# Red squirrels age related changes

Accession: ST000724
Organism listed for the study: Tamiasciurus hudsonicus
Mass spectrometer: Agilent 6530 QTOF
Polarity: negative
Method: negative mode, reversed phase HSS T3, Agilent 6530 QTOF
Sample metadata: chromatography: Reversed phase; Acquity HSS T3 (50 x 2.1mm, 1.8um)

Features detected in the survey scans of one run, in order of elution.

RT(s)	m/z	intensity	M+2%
668	485.167	5.6e3	8
669	599.251	2.5e3	-
671	242.945	1.7e3	-
673	273.124	1.6e3	-
674	317.115	6.0e3	-
674	203.129	4.5e3	-
675	393.156	2.4e3	-
676	171.102	5.6e3	-
676	194.045	1.7e3	-
678	198.112	1.8e3	-
679	666.861	1.8e3	-
680	681.869	9.9e3	-
680	699.858	5.1e3	-
680	666.868	1.5e3	-
680	718.845	1.5e3	-
681	249.026	1.7e3	-
683	383.154	4.1e3	-
687	237.023	2.8e3	-
688	273.124	1.8e3	-
688	317.114	3.4e3	-
698	343.993	1.6e3	-
700	345.155	9.5e3	-
701	387.169	1.5e3	-
702	223.108	2.2e3	-
703	331.130	4.2e3	-
705	803.394	3.7e3	13
706	199.097	1.5e3	-
707	227.038	2.2e3	-
708	205.839	3.1e3	-
709	207.836	3.2e3	-
714	345.155	3.8e3	-
714	227.088	2.0e3	-
715	405.179	2.9e3	-
716	361.223	3.7e3	-
716	162.838	5.6e3	-
716	164.836	2.1e3	-
717	544.254	4.1e3	-
717	545.252	3.2e3	-
717	160.842	6.3e3	-
719	209.082	7.7e3	-
720	255.113	4.5e3	-
720	309.131	2.0e3	-
721	251.092	2.4e3	-
723	439.162	2.5e3	-
723	242.946	1.7e3	-
723	361.221	2.0e3	-
724	973.454	3.3e3	-
725	347.151	4.1e3	-
729	331.130	6.0e3	-
730	707.763	5.6e3	-
730	718.755	1.6e3	-
731	259.816	1.5e3	-
732	628.729	4.3e3	-
732	219.847	2.1e3	-
732	639.720	1.4e3	-
733	421.060	4.2e3	-
735	157.086	6.9e3	-
735	215.868	1.9e3	-
735	387.183	1.6e3	-
736	367.909	2.2e3	-
736	332.939	1.6e3	-
736	191.019	1.6e3	-
736	265.024	5.2e3	33
736	437.122	3.0e3	-
736	343.042	2.2e3	-
737	255.114	8.2e3	-
737	967.536	2.2e3	-
737	369.905	1.9e3	-
737	337.024	1.8e3	-
738	246.073	1.8e3	-
738	331.130	1.1e4	-
739	199.097	1.8e3	-
739	399.118	1.5e3	-
740	299.104	2.4e3	-
742	618.734	1.5e3	-
744	583.256	6.5e3	-
744	495.223	2.4e3	-
746	246.075	1.9e3	-
746	171.101	1.8e3	-
750	360.102	2.6e3	-
750	323.114	1.7e3	-
751	352.086	3.1e3	-
756	134.867	1.8e3	-
757	242.945	1.6e3	-
758	891.496	8.4e3	-
759	230.057	2.1e3	-
760	239.091	3.1e3	-
762	970.532	1.7e3	-
762	246.077	1.7e3	-
763	245.081	1.9e3	-
768	361.222	1.5e3	-
768	242.948	1.5e3	-
769	134.868	1.5e3	-
769	307.118	2.6e3	-
770	265.851	2.2e3	-
770	256.954	1.7e3	-
772	984.431	1.7e3	26
772	884.415	2.9e3	-
774	130.949	1.8e3	-
779	451.141	2.9e3	21
779	494.151	1.5e3	-
779	727.843	5.6e3	-
779	738.836	1.6e3	-
780	173.118	1.9e3	-
780	397.180	1.8e3	-
781	407.207	1.7e3	-
781	246.075	1.9e3	-
782	190.928	1.9e3	-
783	967.005	1.7e3	-
784	219.845	1.7e3	-
784	207.931	1.5e3	-
785	207.836	3.5e3	-
786	225.063	2.0e3	-
786	702.384	1.8e3	-
787	134.867	1.6e3	-
787	134.865	1.7e3	-
788	361.223	3.4e3	-
788	331.154	1.8e3	-
790	201.113	4.5e3	-
791	283.118	3.7e3	-
791	508.278	3.1e3	-
792	589.304	2.3e3	-
792	271.073	2.8e3	-
792	397.936	1.9e3	-
792	395.940	1.7e3	-
792	293.055	1.6e3	-
792	319.050	1.5e3	-
793	471.202	5.8e3	8
793	493.185	3.3e3	-
793	359.963	2.1e3	96
793	325.067	2.0e3	-
793	73.030	1.9e3	-
793	515.167	1.5e3	-
793	457.223	2.8e3	-
793	313.075	1.9e3	-
793	357.096	1.7e3	-
794	289.106	5.1e3	-
794	317.106	1.4e3	-
795	530.164	1.4e3	-
796	159.102	7.4e3	-
796	200.129	4.7e3	-
797	591.317	1.5e3	-
799	189.092	1.7e3	-
800	213.112	3.7e3	-
804	437.055	2.3e3	-
804	439.164	1.7e3	-
806	242.945	1.4e3	-
807	385.171	2.9e3	-
807	190.933	1.7e3	-
809	413.200	2.0e3	23
811	223.098	2.7e3	-
812	207.932	1.5e3	-
813	134.866	1.8e3	-
814	190.929	1.8e3	-
814	215.870	1.5e3	-
815	313.119	3.5e3	-
815	405.192	8.1e3	7
816	422.182	2.1e3	-
817	219.847	1.7e3	-
818	954.992	3.8e3	-
819	381.124	3.4e3	-
819	345.146	2.3e3	-
819	213.113	1.8e3	-
820	345.149	2.5e3	-
821	403.670	1.5e3	-
821	462.179	1.8e3	-
822	343.212	3.0e3	-
822	130.948	2.1e3	-
823	309.102	2.1e3	-
823	222.113	3.8e3	-
824	164.836	1.6e3	-
827	246.905	4.0e3	35
828	377.160	1.9e3	-
829	244.908	4.0e3	-
829	242.946	1.6e3	-
834	134.868	1.7e3	-
838	225.064	3.4e3	-
839	541.267	6.1e3	-
839	543.282	3.7e3	-
842	343.213	7.8e3	-
842	424.198	3.6e3	-
843	225.110	3.3e3	-
844	204.947	1.9e3	-
845	539.250	2.2e3	-
846	345.146	4.0e3	-
847	221.946	1.9e3	-
847	381.123	4.6e3	42
847	242.945	1.5e3	-
847	246.075	1.5e3	-
848	183.102	2.6e3	-
849	494.194	1.8e3	-
850	431.225	1.8e3	-
851	609.252	2.1e3	-
851	225.070	3.2e3	-
852	225.066	3.5e3	-
852	225.107	1.7e3	-
853	313.120	4.3e3	-
853	177.128	1.5e3	-
853	221.117	1.4e3	-
854	204.082	1.5e3	-
855	219.847	1.8e3	-
856	224.564	3.4e3	-
858	411.187	4.1e3	-
858	600.285	3.8e3	15
858	242.946	1.7e3	-
859	343.212	4.8e3	-
861	213.113	1.9e3	-
861	228.160	1.5e3	-
862	253.108	4.3e3	-
863	640.334	1.6e3	-
864	982.990	3.5e3	-
864	523.220	1.5e3	-
865	955.972	8.9e3	35
865	225.110	2.2e3	-
867	263.129	4.5e3	-
869	541.266	5.5e3	-
869	387.184	5.4e3	-
870	481.243	1.8e3	-
871	982.989	2.9e3	-
873	525.268	1.5e3	-
874	378.101	1.9e3	-
874	479.227	1.5e3	-
876	347.185	2.0e3	-
877	607.239	1.7e3	-
878	313.119	6.8e3	-
878	371.175	3.8e3	-
878	759.385	3.5e3	-
878	349.096	1.7e3	47
879	370.178	9.8e3	-
879	437.162	2.7e3	-
884	180.103	5.2e3	-
885	343.213	1.7e3	-
887	525.271	8.5e3	10
887	223.097	6.3e3	-
888	427.180	1.5e3	-
890	291.122	3.1e3	-
890	481.244	6.9e3	-
893	297.134	1.9e3	-
893	549.202	1.8e3	-
894	541.265	4.3e3	10
896	227.128	2.5e3	-
897	211.134	3.3e3	-
898	369.180	1.8e3	-
901	391.179	1.6e3	-
902	541.265	6.1e3	-
906	215.128	2.6e3	-
906	451.201	1.5e3	-
907	467.194	4.4e3	-
908	539.250	3.3e3	-
910	251.096	3.9e3	-
912	227.129	1.8e3	-
913	345.170	6.1e3	-
915	289.111	1.7e3	-
916	221.118	6.6e3	-
917	291.124	2.7e3	-
917	237.113	1.5e3	-
918	488.194	4.1e3	-
918	193.092	3.2e3	-
918	314.104	1.5e3	-
921	385.170	3.5e3	-
921	343.213	4.9e3	-
921	387.185	2.0e3	-
922	249.113	2.5e3	-
922	779.459	2.6e3	50
922	982.990	2.2e3	-
923	259.816	1.6e3	-
923	221.843	1.5e3	-
923	309.102	2.3e3	-
924	426.121	1.8e3	-
925	267.847	1.4e3	-
926	425.118	6.9e3	-
926	257.819	4.3e3	-
926	209.834	1.7e3	-
926	199.134	1.6e3	-
926	493.105	1.5e3	-
926	503.134	3.7e3	-
926	758.309	1.9e3	-
927	497.117	2.7e3	-
927	333.207	2.6e3	-
927	255.822	5.0e3	-
927	265.851	2.2e3	-
928	757.307	4.3e3	-
928	219.847	2.2e3	-
929	951.422	3.5e3	31
929	164.836	1.6e3	-
929	370.162	8.1e3	-
929	267.848	1.6e3	-
930	427.118	2.9e3	-
930	605.239	2.1e3	-
930	217.865	1.8e3	-
930	197.808	1.5e3	-
931	215.869	2.2e3	-
931	343.212	6.2e3	-
931	129.128	1.7e3	-
932	207.836	4.9e3	-
932	251.094	2.3e3	-
932	329.140	1.6e3	-
932	205.839	5.1e3	-
933	271.835	1.5e3	-
934	291.124	4.2e3	-
934	343.123	1.4e3	-
935	269.839	1.8e3	-
935	207.932	1.5e3	-
936	361.131	1.6e3	-
936	288.620	1.6e3	-
936	313.121	1.7e3	-
937	819.420	2.0e3	-
938	173.117	1.7e3	-
942	453.216	2.3e3	-
943	227.128	2.8e3	-
945	369.221	1.7e3	-
946	397.170	2.9e3	-
947	982.991	4.0e3	-
947	149.994	2.3e3	-
948	415.198	9.0e3	8
948	313.119	3.1e3	-
949	291.123	6.8e3	-
949	242.946	1.6e3	-
950	411.237	2.2e3	-
950	479.228	1.5e3	-
950	223.133	1.5e3	-
951	293.139	5.8e3	-
953	307.080	8.8e3	-
953	261.074	3.7e3	-
953	329.061	2.3e3	-
953	323.047	1.8e3	-
954	149.994	3.4e3	-
954	195.102	3.3e3	-
954	501.176	2.0e3	-
954	337.142	4.1e3	-
954	805.986	2.5e3	-
955	521.204	2.8e3	-
956	347.986	2.9e3	-
956	459.184	1.8e3	-
956	170.073	8.8e3	-
956	287.045	3.0e3	40
956	449.941	2.0e3	65
956	459.180	1.9e3	-
956	385.978	1.8e3	71
957	389.930	3.6e3	91
957	365.061	3.1e3	-
957	481.176	3.0e3	-
957	325.075	1.9e3	-
957	549.152	1.8e3	-
957	464.302	1.7e3	-
957	354.960	1.6e3	73
957	291.124	6.5e3	-
957	359.043	2.7e3	-
958	514.283	1.9e3	-
958	399.957	1.8e3	-
958	982.990	1.8e3	-
959	248.961	1.6e3	-
959	520.908	1.5e3	-
959	68.997	1.5e3	-
961	309.080	5.9e3	-
961	299.046	2.0e3	-
962	293.138	4.9e3	-
962	348.247	3.4e3	-
962	331.156	4.2e3	-
963	481.195	2.7e3	-
963	253.107	1.7e3	-
966	437.163	3.7e3	-
969	269.839	1.9e3	-
971	323.118	2.2e3	-
972	553.229	1.7e3	-
973	164.926	1.9e3	-
975	411.188	2.0e3	-
975	229.144	1.5e3	-
976	505.265	2.3e3	-
977	427.214	4.7e3	-
978	165.092	2.6e3	-
978	288.620	2.0e3	-
978	242.946	1.6e3	-
980	528.263	3.2e3	-
981	325.202	8.6e3	9
981	217.865	1.6e3	-
981	305.056	2.7e3	-
981	383.071	1.8e3	-
982	315.085	7.9e3	-
982	207.836	4.6e3	-
982	238.078	3.6e3	-
983	215.869	2.3e3	-
983	255.822	3.4e3	-
984	775.678	5.4e3	-
984	293.139	9.0e3	7
984	291.066	2.8e3	-
984	327.217	1.7e3	-
984	144.924	1.7e3	-
986	347.244	8.6e3	-
986	367.160	5.8e3	-
986	622.323	2.2e3	-
986	265.851	1.7e3	-
989	435.136	2.4e3	-
990	429.183	1.5e3	-
991	369.218	2.9e3	-
991	957.970	1.4e3	-
992	251.128	3.8e3	-
992	255.121	2.6e3	-
992	271.835	1.5e3	-
993	443.157	2.8e3	-
